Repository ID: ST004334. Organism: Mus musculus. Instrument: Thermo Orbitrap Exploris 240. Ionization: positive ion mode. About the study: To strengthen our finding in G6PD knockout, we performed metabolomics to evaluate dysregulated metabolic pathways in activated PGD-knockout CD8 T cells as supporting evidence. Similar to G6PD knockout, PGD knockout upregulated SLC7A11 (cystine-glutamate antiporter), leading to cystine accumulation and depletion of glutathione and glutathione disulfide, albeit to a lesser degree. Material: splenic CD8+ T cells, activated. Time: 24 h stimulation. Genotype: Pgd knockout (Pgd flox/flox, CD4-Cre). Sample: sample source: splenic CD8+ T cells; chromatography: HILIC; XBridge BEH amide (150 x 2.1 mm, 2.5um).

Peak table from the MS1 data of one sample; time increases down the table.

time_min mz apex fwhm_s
15.93 293.999 3.9e4 5
15.95 392.246 5.9e4 38
15.97 162.009 1.8e5 8
15.97 164.007 8.0e4 8
16.00 412.835 4.7e4 17
16.02 151.096 5.8e5 7
16.02 328.852 8.1e4 17
16.02 127.123 5.4e4 21
16.05 170.092 2.3e5 5
16.07 284.889 1.5e5 22
16.10 404.847 4.0e4 18
16.10 426.829 3.2e4 18
16.13 171.149 2.2e5 19
16.13 178.059 1.9e5 13
16.13 184.073 1.5e5 16
16.13 399.144 9.0e4 16
16.15 170.092 3.7e5 132
16.15 262.907 2.5e5 22
16.15 122.081 9.1e4 16
16.15 281.048 7.1e4 13
16.15 259.021 4.4e4 182
16.15 359.124 4.0e4 14
16.15 124.087 3.6e4 121
16.18 134.117 2.3e5 170
16.18 382.865 6.5e4 17
16.18 240.924 4.9e4 22
16.21 195.117 3.5e4 36
16.23 132.102 4.3e5 58
16.28 133.093 8.7e4 11
16.28 283.025 6.5e4 22
16.28 319.002 5.5e4 22
16.28 416.978 4.6e4 20
16.28 195.118 4.1e4 45
16.28 364.203 3.5e4 9
16.30 297.020 1.7e5 24
16.30 272.017 1.6e5 102
16.30 217.053 1.6e5 22
16.30 451.092 8.3e4 12
16.30 373.015 7.8e4 25
16.30 394.996 6.7e4 24
